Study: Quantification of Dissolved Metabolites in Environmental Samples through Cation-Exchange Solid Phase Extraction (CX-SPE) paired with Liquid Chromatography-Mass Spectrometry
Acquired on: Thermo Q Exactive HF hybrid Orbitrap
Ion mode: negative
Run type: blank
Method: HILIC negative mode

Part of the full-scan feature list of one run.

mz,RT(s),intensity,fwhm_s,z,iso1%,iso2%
157.086,131,5.1e5,13,1,12,-
114.935,131,4.1e5,8,-,-,-
210.041,131,3.8e5,13,1,23,-
121.029,132,7.0e6,7,1,8,-
213.023,132,2.0e6,5,1,9,5
173.118,132,7.5e5,7,1,11,-
137.076,132,4.2e5,5,-,-,-
106.040,133,1.5e7,4,1,5,-
107.035,133,2.2e6,5,-,-,-
149.024,133,2.1e6,5,-,-,-
109.040,133,1.6e6,6,-,-,-
91.029,133,1.4e6,6,-,-,-
132.056,133,1.3e6,5,1,8,-
82.040,133,1.2e6,5,-,-,-
91.021,133,1.1e6,5,-,-,-
65.013,133,9.7e5,6,-,-,-
92.024,133,8.9e5,5,-,-,-
167.997,133,8.6e5,5,-,-,-
145.051,133,8.6e5,5,-,-,-
105.045,133,6.8e5,5,-,-,-
133.051,133,6.1e5,5,-,-,-
131.036,133,6.0e5,4,-,-,-
163.062,133,5.1e5,5,-,-,-
136.051,133,5.1e5,6,-,-,-
118.040,133,5.0e5,6,-,-,-
147.067,133,4.9e5,4,-,-,-
68.013,133,4.5e5,7,-,-,-
134.035,133,4.5e5,5,-,-,-
110.035,133,4.0e5,6,-,-,-
122.035,133,3.9e5,5,-,-,-
159.045,134,3.6e6,5,1,9,-
221.046,134,2.8e6,4,1,11,-
224.015,134,2.4e6,5,2,20,-
137.076,134,1.2e6,3,-,-,-
218.050,134,6.9e5,6,2,25,-
169.087,134,6.7e5,5,-,-,-
171.067,134,5.4e5,11,-,-,-
136.070,134,4.9e5,5,-,-,-
157.051,134,4.9e5,6,-,-,-
220.062,134,4.8e5,5,-,-,-
237.125,134,4.4e5,42,1,18,-
101.060,135,1.9e6,4,-,-,-
159.102,135,1.3e6,4,-,-,-
204.017,135,1.2e6,5,2,24,-
256.029,135,1.2e6,5,1,11,-
167.087,135,9.2e5,5,-,-,-
219.023,135,8.2e5,4,-,-,-
143.071,135,8.1e5,5,-,-,-
145.086,135,6.2e5,3,-,-,-
164.071,135,4.6e5,4,-,-,-
235.026,135,3.8e5,5,2,28,-
196.055,136,5.2e5,6,2,30,-
153.981,140,8.8e5,10,-,-,-
96.976,141,4.5e5,68,-,-,-
61.987,145,2.1e6,46,-,-,-
96.976,145,4.9e5,4,-,-,-
238.072,145,1.7e6,9,1,12,-
168.030,149,5.8e6,17,1,7,1
116.928,150,3.8e5,28,-,-,-
185.986,158,7.9e5,27,-,-,-
167.997,163,6.3e5,22,-,-,-
96.976,164,5.6e5,14,-,-,-
229.998,166,6.1e5,15,-,-,-
114.935,167,4.7e5,21,-,-,-
106.040,171,1.3e7,8,1,5,1
109.040,171,1.6e6,8,-,-,-
91.029,171,1.4e6,8,1,6,-
65.013,171,1.3e6,7,-,-,-
132.056,171,1.3e6,8,1,8,-
82.040,171,1.1e6,8,-,-,-
92.024,171,9.6e5,7,-,-,-
121.051,171,7.6e5,8,1,7,-
133.051,171,6.2e5,8,-,-,-
105.045,171,6.2e5,5,-,-,-
81.045,171,5.7e5,9,-,-,-
163.062,171,5.6e5,8,1,7,-
96.976,171,5.6e5,4,-,-,-
136.051,171,5.5e5,8,-,-,-
171.067,171,5.0e5,8,-,-,-
148.051,171,5.0e5,8,-,-,-
118.040,171,4.9e5,8,-,-,-
68.013,171,4.4e5,8,-,-,-
147.067,171,4.3e5,8,1,16,-
157.051,171,4.3e5,8,-,-,-
159.067,171,4.2e5,8,-,-,-
110.035,171,4.0e5,8,-,-,-
186.078,171,3.9e5,8,-,-,-
132.867,172,4.1e5,8,-,-,-
337.907,174,8.3e5,10,-,-,-
114.935,175,2.9e6,10,1,3,42
123.901,175,5.8e5,14,-,-,-
96.976,176,6.0e5,15,-,-,-
107.036,178,1.1e6,6,-,-,-
338.993,179,4.1e5,6,-,-,-
302.922,179,3.9e5,7,-,-,-
139.965,180,7.7e7,9,1,1,4
79.956,180,2.4e6,10,-,-,-
121.954,180,1.3e6,9,-,-,-
93.972,180,1.3e6,9,-,-,-
95.951,180,1.2e6,9,-,-,-
135.944,180,5.6e5,13,-,-,-
140.965,180,5.0e5,9,-,-,-
145.051,182,8.9e5,10,-,-,-
80.964,182,8.4e5,22,-,-,-
377.143,182,4.2e5,211,-,-,-
106.040,183,1.5e7,13,-,-,-
107.035,183,2.2e6,24,-,-,-
120.056,183,9.1e5,13,1,9,-
130.040,183,7.2e5,10,-,-,-
131.036,183,5.8e5,5,-,-,-
147.067,183,5.0e5,12,-,-,-
186.078,183,4.7e5,5,-,-,-
150.067,183,4.6e5,16,-,-,-
124.051,183,4.4e5,10,-,-,-
66.009,183,4.1e5,8,-,-,-
153.981,185,1.9e6,12,1,2,4
129.060,189,7.2e6,14,1,5,-
114.935,192,7.7e5,4,-,-,-
119.975,193,6.9e6,8,1,2,4
152.035,193,2.2e6,8,1,7,-
196.025,193,1.9e6,8,1,9,-
198.041,193,3.8e5,12,1,10,-
114.935,197,7.3e5,7,-,-,-
215.002,198,5.0e5,14,1,8,-
133.991,199,4.8e5,5,-,-,-
229.018,199,3.9e5,18,1,12,-
133.991,204,6.6e5,9,-,-,-
80.964,208,8.0e5,103,-,-,-
168.030,209,9.9e5,8,1,9,-
96.976,209,6.6e5,28,-,-,-
228.034,210,2.1e6,18,1,9,5
114.935,214,5.0e5,5,-,-,-
66.009,217,4.8e5,11,-,-,-
110.035,217,4.2e5,14,-,-,-
61.987,218,2.2e6,54,-,-,-
200.002,218,1.4e6,12,1,8,4
136.991,219,4.4e6,11,1,3,5
114.935,219,5.5e5,27,-,-,-
173.986,226,5.4e6,5,1,5,5
225.982,227,9.1e5,6,1,10,-
227.997,228,8.0e6,7,1,8,4
106.040,230,1.4e7,36,1,6,-
132.056,230,1.4e6,34,-,-,-
145.051,230,8.9e5,36,-,-,-
121.051,230,8.3e5,35,1,5,-
105.045,230,6.7e5,36,-,-,-
133.051,230,6.4e5,36,1,6,24
163.062,230,6.2e5,33,1,6,-
131.036,230,5.7e5,34,-,-,-
136.051,230,5.6e5,25,-,-,-
147.067,230,5.0e5,32,1,10,-
118.040,230,5.0e5,35,1,7,-
159.067,230,4.9e5,35,-,-,-
186.078,230,4.5e5,36,1,10,-
215.002,231,6.0e5,11,-,-,-
201.023,231,4.0e5,8,-,-,-
95.979,232,1.1e6,282,-,-,-
202.979,234,4.1e5,12,-,-,-
61.987,240,2.0e6,6,-,-,-
135.944,240,5.5e5,322,-,-,-
169.976,241,6.7e5,15,-,-,-
170.996,243,3.9e5,122,-,-,-
61.987,244,2.3e6,7,-,-,-
115.026,245,4.2e6,14,1,4,1
114.019,245,2.3e6,14,-,-,-
183.008,253,4.9e5,24,-,-,-
107.035,257,2.2e6,23,1,4,-
132.056,257,1.3e6,15,-,-,-
120.056,257,8.8e5,24,-,-,-
145.051,257,8.1e5,11,-,-,-
107.043,257,7.3e5,16,-,-,-
130.040,257,6.4e5,7,-,-,-
133.051,257,6.4e5,16,-,-,-
105.045,257,6.3e5,26,-,-,-
163.062,257,5.6e5,19,1,7,-
136.051,257,5.5e5,19,-,-,-
131.036,257,5.1e5,7,-,-,-
118.040,257,5.1e5,7,-,-,-
157.051,257,4.9e5,19,1,9,-
147.067,257,4.8e5,15,1,9,-
159.067,257,4.6e5,23,-,-,-
82.029,257,4.5e5,30,-,-,-
134.035,257,4.5e5,24,-,-,-
114.935,265,4.4e5,11,-,-,-
61.987,266,2.1e6,14,-,-,-
209.999,267,3.0e6,48,2,19,-
242.013,267,4.6e5,16,1,9,-
106.040,269,1.4e7,19,-,-,-
109.040,269,1.8e6,23,1,6,-
91.029,269,1.5e6,19,-,-,-
82.040,269,1.3e6,4,1,3,6
65.013,269,1.2e6,5,1,4,-
92.024,269,1.0e6,5,-,-,-
121.051,269,9.3e5,23,-,-,-
123.056,269,5.4e5,26,-,-,-
148.051,269,5.4e5,23,-,-,-
150.067,269,5.2e5,16,-,-,-
186.078,269,4.9e5,8,1,7,-
110.035,269,4.8e5,5,-,-,-
122.035,269,4.3e5,12,-,-,-
